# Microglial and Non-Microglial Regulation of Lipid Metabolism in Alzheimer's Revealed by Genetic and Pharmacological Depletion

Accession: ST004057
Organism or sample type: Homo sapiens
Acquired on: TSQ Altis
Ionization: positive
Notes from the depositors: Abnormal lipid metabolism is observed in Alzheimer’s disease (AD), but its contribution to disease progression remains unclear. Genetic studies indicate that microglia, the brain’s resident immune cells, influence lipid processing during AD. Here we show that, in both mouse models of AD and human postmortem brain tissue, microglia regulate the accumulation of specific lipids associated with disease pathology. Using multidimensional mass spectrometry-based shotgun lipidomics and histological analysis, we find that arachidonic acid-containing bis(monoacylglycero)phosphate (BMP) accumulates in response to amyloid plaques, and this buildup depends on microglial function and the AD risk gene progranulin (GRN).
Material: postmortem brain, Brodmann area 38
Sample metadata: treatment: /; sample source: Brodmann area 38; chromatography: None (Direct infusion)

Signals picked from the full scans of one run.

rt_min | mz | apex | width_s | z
0.58 | 558.7 | 3.1e5 | 31 | -
0.60 | 611.1 | 5.6e5 | 4 | -
0.60 | 610.0 | 4.5e5 | 9 | -
0.60 | 553.7 | 4.3e5 | 6 | -
0.60 | 612.1 | 4.1e5 | 7 | -
0.60 | 686.3 | 3.6e5 | 19 | -
0.60 | 581.2 | 3.4e5 | 7 | -
0.60 | 663.0 | 3.1e5 | 16 | -
0.62 | 897.5 | 5.0e5 | 15 | -
0.62 | 654.1 | 3.1e5 | 5 | -
0.63 | 804.6 | 1.1e6 | 350 | -
0.63 | 651.4 | 9.6e5 | 286 | -
0.63 | 725.5 | 8.4e5 | 4 | -
0.63 | 572.8 | 3.7e5 | 28 | -
0.63 | 566.4 | 3.4e5 | 28 | -
0.63 | 558.0 | 3.4e5 | 8 | -
0.65 | 519.2 | 9.8e5 | 4 | -
0.65 | 600.0 | 6.7e5 | 6 | -
0.65 | 715.2 | 5.3e5 | 18 | -
0.65 | 716.0 | 5.2e5 | 11 | 1
0.65 | 820.5 | 5.2e5 | 5 | -
0.65 | 676.0 | 4.6e5 | 8 | -
0.65 | 963.7 | 3.1e5 | 27 | -
0.67 | 603.3 | 7.5e5 | 5 | -
0.67 | 898.6 | 4.1e5 | 8 | -
0.67 | 671.8 | 4.0e5 | 7 | -
0.67 | 544.4 | 3.3e5 | 21 | -
0.67 | 660.1 | 3.1e5 | 5 | -
0.68 | 679.8 | 4.8e5 | 10 | -
0.68 | 651.0 | 3.9e5 | 14 | -
0.68 | 629.3 | 3.8e5 | 24 | -
0.68 | 638.7 | 3.8e5 | 276 | -
0.68 | 747.1 | 3.8e5 | 15 | -
0.68 | 577.1 | 3.7e5 | 36 | -
0.68 | 620.0 | 3.6e5 | 12 | -
0.68 | 751.1 | 3.4e5 | 13 | -
0.68 | 592.0 | 3.4e5 | 17 | -
0.68 | 596.0 | 3.3e5 | 24 | -
0.68 | 910.1 | 3.2e5 | 5 | -
0.68 | 634.0 | 3.2e5 | 19 | -
0.68 | 635.1 | 3.1e5 | 19 | -
0.68 | 589.0 | 3.0e5 | 6 | -
0.68 | 922.8 | 3.0e5 | 40 | -
0.70 | 591.0 | 3.2e5 | 17 | -
0.70 | 870.0 | 3.1e5 | 13 | -
0.70 | 619.4 | 3.1e5 | 289 | -
0.72 | 621.1 | 4.4e5 | 22 | -
0.72 | 686.7 | 3.6e5 | 23 | -
0.72 | 613.7 | 3.1e5 | 13 | -
0.72 | 846.0 | 3.1e5 | 18 | -
0.72 | 500.4 | 3.1e5 | 7 | -
0.72 | 663.9 | 3.0e5 | 9 | -
0.73 | 716.5 | 7.4e5 | 8 | -
0.73 | 699.1 | 3.6e5 | 16 | -
0.73 | 567.2 | 3.5e5 | 20 | -
0.73 | 920.3 | 3.2e5 | 15 | -
0.73 | 677.8 | 3.1e5 | 11 | -
0.73 | 609.7 | 3.1e5 | 15 | -
0.73 | 618.1 | 3.1e5 | 267 | -
0.75 | 711.0 | 4.0e5 | 14 | -
0.75 | 643.8 | 3.9e5 | 18 | -
0.75 | 689.1 | 3.9e5 | 10 | -
0.75 | 778.0 | 3.6e5 | 9 | -
0.75 | 656.8 | 3.1e5 | 8 | -
0.77 | 871.5 | 3.9e5 | 272 | 1
0.77 | 714.4 | 3.6e5 | 268 | -
0.77 | 719.8 | 3.3e5 | 39 | -
0.77 | 862.9 | 3.1e5 | 15 | -
0.77 | 961.8 | 3.1e5 | 32 | 1
0.77 | 593.6 | 3.1e5 | 9 | -
0.78 | 901.7 | 6.3e5 | 13 | -
0.78 | 655.4 | 5.9e5 | 15 | -
0.78 | 731.0 | 3.4e5 | 13 | -
0.78 | 642.9 | 3.4e5 | 273 | -
0.78 | 516.4 | 3.3e5 | 15 | -
0.78 | 900.9 | 3.2e5 | 9 | -
0.80 | 853.5 | 4.8e5 | 23 | -
0.80 | 597.6 | 4.3e5 | 11 | -
0.80 | 598.6 | 3.5e5 | 39 | -
0.80 | 615.2 | 3.4e5 | 266 | -
0.80 | 537.6 | 3.4e5 | 5 | -
0.80 | 596.7 | 3.0e5 | 9 | -
0.80 | 874.8 | 3.0e5 | 274 | -
0.80 | 581.4 | 3.0e5 | 22 | -
0.82 | 606.4 | 6.2e5 | 289 | 1
0.82 | 884.8 | 5.4e5 | 9 | -
0.82 | 612.9 | 3.7e5 | 297 | -
0.83 | 605.1 | 5.2e5 | 17 | -
0.83 | 749.3 | 3.9e5 | 261 | -
0.83 | 913.4 | 3.7e5 | 8 | -
0.83 | 717.5 | 3.6e5 | 35 | -
0.83 | 698.3 | 3.3e5 | 14 | -
0.83 | 727.0 | 3.3e5 | 16 | -
0.83 | 616.1 | 3.2e5 | 9 | -
0.83 | 579.1 | 3.1e5 | 23 | -
0.83 | 890.0 | 3.1e5 | 16 | -
0.85 | 733.2 | 3.8e5 | 13 | -
0.85 | 595.0 | 3.6e5 | 14 | -
0.85 | 619.0 | 3.6e5 | 324 | -
0.85 | 746.2 | 3.4e5 | 10 | -
0.85 | 660.6 | 3.3e5 | 263 | -
0.85 | 827.7 | 3.1e5 | 260 | -
0.87 | 671.5 | 7.0e5 | 12 | -
0.87 | 674.8 | 4.7e5 | 269 | -
0.87 | 542.1 | 3.3e5 | 18 | -
0.87 | 912.7 | 3.1e5 | 295 | -
0.89 | 648.5 | 3.6e5 | 266 | -
0.89 | 676.4 | 3.5e5 | 267 | -
0.89 | 720.6 | 3.4e5 | 250 | -
0.89 | 611.1 | 3.4e5 | 6 | -
0.89 | 613.3 | 3.0e5 | 5 | -
0.89 | 727.9 | 3.0e5 | 10 | -
0.90 | 535.3 | 6.2e5 | 17 | -
0.90 | 525.1 | 4.9e5 | 13 | -
0.90 | 534.2 | 3.6e5 | 30 | -
0.90 | 630.0 | 3.5e5 | 281 | -
0.90 | 611.5 | 3.1e5 | 264 | -
0.90 | 714.8 | 3.1e5 | 10 | -
0.90 | 663.9 | 3.0e5 | 256 | -
0.92 | 936.6 | 6.2e5 | 7 | -
0.92 | 654.0 | 3.0e5 | 251 | -
0.94 | 630.6 | 4.3e5 | 273 | -
0.94 | 661.6 | 3.6e5 | 271 | -
0.94 | 643.5 | 3.5e5 | 258 | -
0.94 | 824.3 | 3.3e5 | 266 | -
0.94 | 684.9 | 3.2e5 | 246 | -
0.94 | 575.0 | 3.1e5 | 18 | -
0.94 | 721.1 | 3.0e5 | 260 | -
0.95 | 537.3 | 8.1e5 | 11 | -
0.95 | 691.5 | 4.5e5 | 261 | -
0.95 | 675.8 | 3.6e5 | 253 | -
0.97 | 536.2 | 9.7e5 | 4 | -
0.97 | 650.1 | 4.5e5 | 264 | -
0.97 | 732.3 | 3.6e5 | 255 | -
0.97 | 645.1 | 3.5e5 | 246 | -
0.97 | 649.1 | 3.4e5 | 265 | -
0.97 | 512.4 | 3.0e5 | 17 | -
0.99 | 752.0 | 5.2e5 | 250 | -
0.99 | 586.0 | 4.2e5 | 14 | -
1.00 | 921.5 | 3.6e5 | 257 | -
1.00 | 635.6 | 3.4e5 | 277 | -
5.02 | 700.9 | 3.9e5 | 253 | -
5.02 | 704.1 | 3.8e5 | 252 | -
5.04 | 903.7 | 4.8e5 | 266 | 1
5.04 | 626.4 | 4.8e5 | 272 | -
5.04 | 627.2 | 4.2e5 | 283 | -
5.04 | 684.4 | 4.2e5 | 300 | -
5.04 | 655.1 | 3.9e5 | 262 | -
5.04 | 717.8 | 3.4e5 | 281 | -
5.04 | 905.6 | 3.3e5 | 281 | -
5.04 | 714.0 | 3.1e5 | 248 | -
5.04 | 707.0 | 3.0e5 | 250 | -
5.05 | 730.2 | 4.5e5 | 252 | -
5.05 | 646.7 | 4.0e5 | 250 | -
5.05 | 616.1 | 3.6e5 | 10 | -
5.05 | 636.4 | 3.5e5 | 252 | -
5.05 | 901.8 | 3.2e5 | 247 | -
5.05 | 610.7 | 3.0e5 | 253 | -
5.06 | 884.8 | 5.4e5 | 4 | 1
5.06 | 722.2 | 4.2e5 | 6 | -
5.06 | 660.1 | 3.6e5 | 254 | -
5.06 | 719.8 | 3.5e5 | 257 | -
5.06 | 620.8 | 3.5e5 | 268 | -
5.06 | 745.3 | 3.4e5 | 268 | -
5.06 | 659.2 | 3.2e5 | 254 | -
5.06 | 859.3 | 3.0e5 | 254 | -
5.08 | 666.6 | 3.7e5 | 289 | -
5.08 | 884.2 | 3.6e5 | 271 | -
5.08 | 916.0 | 3.3e5 | 257 | -
5.08 | 649.5 | 3.3e5 | 248 | -
5.08 | 611.6 | 3.0e5 | 14 | -
5.09 | 750.2 | 4.6e5 | 9 | -
5.09 | 897.9 | 4.3e5 | 283 | -
5.09 | 600.8 | 3.5e5 | 253 | -
5.09 | 613.4 | 3.3e5 | 247 | -
5.09 | 890.3 | 3.1e5 | 10 | -
5.10 | 657.0 | 3.4e5 | 258 | -
5.12 | 653.6 | 5.0e5 | 7 | -
5.12 | 938.7 | 4.5e5 | 4 | 1
5.12 | 726.3 | 3.6e5 | 5 | -
5.12 | 938.2 | 3.3e5 | 276 | -
5.12 | 867.6 | 3.1e5 | 305 | -
5.12 | 663.5 | 3.1e5 | 17 | -
5.12 | 637.7 | 3.0e5 | 254 | -
5.13 | 731.1 | 3.6e5 | 10 | -
5.13 | 925.9 | 3.5e5 | 4 | -
5.14 | 748.6 | 5.0e5 | 8 | -
5.14 | 678.6 | 3.5e5 | 282 | -
5.14 | 703.5 | 3.3e5 | 281 | -
5.14 | 974.7 | 3.2e5 | 273 | -
5.14 | 865.4 | 3.1e5 | 261 | -
5.14 | 973.2 | 3.1e5 | 15 | -
5.16 | 778.3 | 6.4e5 | 8 | -
5.16 | 771.9 | 4.4e5 | 6 | -
5.16 | 606.0 | 3.5e5 | 13 | -
5.16 | 717.1 | 3.2e5 | 16 | -
5.16 | 910.6 | 3.0e5 | 271 | -
5.17 | 616.9 | 5.5e5 | 7 | -
5.17 | 686.2 | 3.8e5 | 5 | -
5.17 | 749.2 | 3.7e5 | 6 | -
5.17 | 642.3 | 3.2e5 | 290 | -
5.18 | 723.5 | 1.8e6 | 264 | -
5.18 | 623.5 | 3.0e5 | 270 | -
5.20 | 844.9 | 6.3e5 | 6 | -
5.20 | 748.1 | 3.6e5 | 13 | -
5.20 | 706.0 | 3.1e5 | 7 | -
5.20 | 641.0 | 3.0e5 | 14 | -
5.21 | 901.5 | 6.7e5 | 10 | -
5.21 | 638.3 | 5.8e5 | 14 | -
5.21 | 720.8 | 3.2e5 | 6 | -
5.22 | 750.5 | 7.1e5 | 35 | -
5.22 | 948.8 | 5.3e5 | 6 | 1
5.22 | 631.5 | 5.3e5 | 276 | -
5.22 | 609.6 | 5.0e5 | 21 | -
5.22 | 716.0 | 3.6e5 | 17 | -
5.22 | 636.2 | 3.2e5 | 4 | -
5.24 | 862.6 | 6.3e5 | 341 | -
5.24 | 642.8 | 3.6e5 | 13 | -
5.24 | 720.4 | 3.6e5 | 75 | -
5.24 | 678.1 | 3.5e5 | 295 | -
5.24 | 611.0 | 3.1e5 | 14 | -
5.24 | 923.0 | 3.0e5 | 262 | -
5.24 | 888.3 | 3.0e5 | 24 | -
5.25 | 878.7 | 4.0e5 | 271 | -
5.25 | 647.8 | 3.6e5 | 14 | -
5.25 | 665.3 | 3.4e5 | 18 | -
5.26 | 691.2 | 6.3e5 | 7 | -
5.26 | 756.7 | 5.5e5 | 6 | -
5.26 | 690.2 | 5.1e5 | 3 | -
5.26 | 827.5 | 3.8e5 | 269 | -
5.26 | 707.1 | 3.2e5 | 6 | -
5.26 | 667.7 | 3.0e5 | 10 | -
5.28 | 771.6 | 7.5e5 | 286 | -
5.28 | 603.2 | 5.0e5 | 262 | -
5.28 | 603.8 | 4.9e5 | 6 | -
5.28 | 675.5 | 4.2e5 | 15 | -
5.28 | 708.2 | 4.1e5 | 17 | -
5.28 | 821.1 | 3.8e5 | 10 | -
5.28 | 604.9 | 3.3e5 | 4 | -
5.29 | 689.3 | 7.1e5 | 10 | -
5.29 | 747.0 | 4.8e5 | 281 | -
5.29 | 688.2 | 4.0e5 | 297 | -
5.29 | 625.8 | 3.7e5 | 285 | -
5.29 | 702.8 | 3.5e5 | 14 | -
5.30 | 886.1 | 4.2e5 | 6 | -
5.30 | 687.0 | 3.4e5 | 12 | -
5.32 | 937.6 | 4.5e5 | 6 | -
5.32 | 698.6 | 4.1e5 | 294 | -
5.32 | 640.6 | 3.2e5 | 9 | -
5.32 | 936.4 | 3.0e5 | 17 | -
5.33 | 704.1 | 4.4e5 | 59 | -
5.33 | 654.9 | 3.8e5 | 9 | -
5.33 | 653.8 | 3.3e5 | 4 | -
5.33 | 626.8 | 3.1e5 | 297 | -
5.33 | 859.2 | 3.1e5 | 10 | -
5.34 | 778.3 | 8.7e5 | 8 | -
5.34 | 651.1 | 4.0e5 | 13 | -
5.34 | 699.7 | 3.6e5 | 11 | -
5.34 | 622.5 | 3.6e5 | 13 | -
5.36 | 877.6 | 5.1e5 | 8 | -
5.36 | 677.2 | 4.4e5 | 6 | -
5.36 | 961.8 | 3.4e5 | 26 | 1
5.36 | 656.2 | 3.4e5 | 6 | -
5.36 | 715.4 | 3.3e5 | 267 | -
5.37 | 710.7 | 5.3e5 | 9 | -
5.37 | 746.2 | 4.7e5 | 6 | -
5.37 | 749.8 | 4.2e5 | 20 | -
5.37 | 610.6 | 3.9e5 | 6 | -
5.37 | 634.1 | 3.8e5 | 273 | -
5.37 | 718.3 | 3.8e5 | 9 | -
5.37 | 622.2 | 3.7e5 | 21 | -
5.37 | 806.0 | 3.2e5 | 5 | -
5.37 | 615.0 | 3.1e5 | 11 | -
5.37 | 701.4 | 3.0e5 | 9 | -
5.38 | 797.5 | 1.2e6 | 6 | -
5.38 | 601.9 | 6.5e5 | 6 | -
5.38 | 724.9 | 4.6e5 | 7 | -
5.38 | 600.9 | 4.2e5 | 20 | -
5.38 | 638.8 | 3.9e5 | 8 | -
5.38 | 852.2 | 3.7e5 | 7 | -
5.38 | 750.9 | 3.7e5 | 6 | -
5.38 | 928.0 | 3.1e5 | 11 | 1
5.40 | 801.7 | 5.0e5 | 14 | -
5.40 | 863.6 | 4.9e5 | 14 | -
5.40 | 625.4 | 4.5e5 | 19 | -
5.40 | 657.0 | 4.1e5 | 14 | -
5.40 | 806.9 | 4.1e5 | 10 | -
5.40 | 629.6 | 4.1e5 | 34 | -
5.40 | 686.5 | 3.6e5 | 14 | -
5.40 | 913.2 | 3.5e5 | 10 | -
5.40 | 676.1 | 3.5e5 | 11 | -
5.40 | 614.6 | 3.5e5 | 279 | -
5.41 | 616.9 | 3.5e5 | 13 | -
5.41 | 992.2 | 3.3e5 | 9 | -
5.41 | 859.7 | 3.2e5 | 284 | -
5.42 | 779.6 | 1.3e6 | 80 | -
5.42 | 842.7 | 4.2e5 | 12 | -
5.44 | 643.0 | 4.6e5 | 7 | -
5.44 | 876.5 | 4.4e5 | 30 | -
5.44 | 615.7 | 3.6e5 | 26 | -
5.44 | 875.8 | 3.6e5 | 14 | 1
5.44 | 717.9 | 3.5e5 | 34 | -
5.44 | 684.5 | 3.5e5 | 7 | -
5.44 | 620.9 | 3.4e5 | 9 | -
5.44 | 664.4 | 3.4e5 | 18 | -
5.44 | 603.7 | 3.3e5 | 34 | -
5.45 | 873.8 | 4.8e5 | 14 | -
5.45 | 890.5 | 3.5e5 | 308 | -
5.45 | 650.3 | 3.2e5 | 22 | -
5.46 | 631.6 | 5.6e5 | 24 | -
5.46 | 857.6 | 3.4e5 | 328 | -
5.46 | 621.6 | 3.4e5 | 6 | -
5.46 | 677.6 | 3.0e5 | 25 | -
5.46 | 952.7 | 3.0e5 | 30 | 1
5.46 | 993.5 | 3.0e5 | 36 | -
5.48 | 777.8 | 6.4e5 | 10 | -
5.48 | 656.1 | 6.0e5 | 10 | -
5.48 | 826.5 | 4.5e5 | 287 | -
5.48 | 747.8 | 4.4e5 | 20 | -
5.48 | 702.3 | 3.2e5 | 19 | -
5.48 | 886.7 | 3.2e5 | 25 | -
5.48 | 641.9 | 3.2e5 | 40 | -
5.49 | 713.6 | 8.0e5 | 21 | -
5.49 | 611.9 | 5.7e5 | 10 | -
5.49 | 612.5 | 5.7e5 | 6 | -
5.49 | 700.8 | 4.6e5 | 7 | -
5.49 | 661.6 | 4.1e5 | 12 | -
5.49 | 613.4 | 4.1e5 | 13 | -
5.49 | 639.4 | 3.5e5 | 22 | -
5.49 | 931.8 | 3.2e5 | 348 | -
5.49 | 745.0 | 3.2e5 | 8 | -
5.50 | 807.8 | 6.2e5 | 4 | -
5.50 | 624.2 | 5.4e5 | 7 | -
5.50 | 674.5 | 5.0e5 | 9 | 1
5.50 | 664.7 | 4.4e5 | 281 | -
5.50 | 660.4 | 3.7e5 | 7 | -
5.50 | 688.6 | 3.6e5 | 15 | -
5.52 | 716.5 | 5.0e5 | 16 | 1
5.52 | 715.3 | 4.3e5 | 10 | -
5.52 | 606.1 | 3.6e5 | 10 | -
5.52 | 894.6 | 3.6e5 | 27 | -
5.53 | 662.2 | 4.3e5 | 11 | -
5.53 | 909.6 | 3.9e5 | 22 | -
5.53 | 644.7 | 3.6e5 | 287 | -
5.53 | 672.4 | 3.0e5 | 279 | -
5.54 | 856.8 | 6.6e5 | 4 | -
5.54 | 855.6 | 6.2e5 | 17 | -
5.54 | 751.7 | 4.5e5 | 9 | -
5.54 | 673.7 | 3.9e5 | 21 | -
5.54 | 705.2 | 3.7e5 | 22 | -
5.54 | 635.8 | 3.6e5 | 34 | -
5.54 | 685.9 | 3.2e5 | 28 | -
5.56 | 668.7 | 4.3e5 | 14 | -
5.56 | 633.7 | 3.7e5 | 10 | -
5.57 | 928.7 | 4.3e5 | 49 | -
5.57 | 659.9 | 3.6e5 | 18 | -
5.57 | 922.5 | 3.2e5 | 29 | -
5.57 | 703.1 | 3.1e5 | 11 | -
5.58 | 902.6 | 4.2e5 | 31 | -
5.58 | 660.9 | 4.0e5 | 37 | -
5.58 | 636.1 | 3.9e5 | 18 | -
5.58 | 901.8 | 3.7e5 | 20 | -
5.58 | 870.7 | 3.5e5 | 6 | -
5.58 | 624.6 | 3.5e5 | 14 | -
5.58 | 701.1 | 3.2e5 | 10 | -
5.58 | 909.0 | 3.0e5 | 14 | -
5.60 | 773.9 | 4.9e5 | 8 | -
5.60 | 846.5 | 4.7e5 | 20 | -
5.60 | 967.7 | 4.5e5 | 8 | 1
5.60 | 966.7 | 3.7e5 | 10 | -
5.60 | 665.0 | 3.7e5 | 8 | -
5.60 | 650.5 | 3.6e5 | 15 | -
5.60 | 676.8 | 3.3e5 | 29 | -
5.60 | 633.1 | 3.2e5 | 13 | -
5.60 | 687.0 | 3.2e5 | 7 | -
5.61 | 629.2 | 3.5e5 | 25 | -
5.61 | 658.5 | 3.1e5 | 15 | -
5.62 | 715.8 | 4.0e5 | 11 | 1
5.64 | 653.7 | 5.2e5 | 14 | -
5.64 | 604.5 | 3.7e5 | 19 | -
5.65 | 617.7 | 4.4e5 | 15 | -
5.65 | 645.9 | 3.7e5 | 19 | -
5.66 | 940.5 | 5.2e5 | 4 | 1
5.66 | 616.5 | 3.9e5 | 12 | -
5.68 | 621.2 | 4.0e5 | 13 | -
5.68 | 837.1 | 3.1e5 | 6 | -
5.69 | 743.9 | 3.1e5 | 10 | -
5.69 | 959.5 | 3.1e5 | 22 | -
5.70 | 662.2 | 3.5e5 | 18 | -
5.72 | 626.2 | 3.4e5 | 17 | -
5.72 | 625.7 | 3.0e5 | 9 | -
5.73 | 915.5 | 3.8e5 | 11 | -
5.73 | 637.5 | 3.0e5 | 11 | -
5.74 | 955.6 | 5.1e5 | 5 | -
5.74 | 674.9 | 4.8e5 | 21 | -
5.74 | 707.5 | 3.8e5 | 18 | -
5.74 | 616.2 | 3.0e5 | 27 | -
5.74 | 698.3 | 3.0e5 | 14 | -
5.76 | 871.6 | 5.0e5 | 3 | 1
5.76 | 652.3 | 4.4e5 | 34 | -
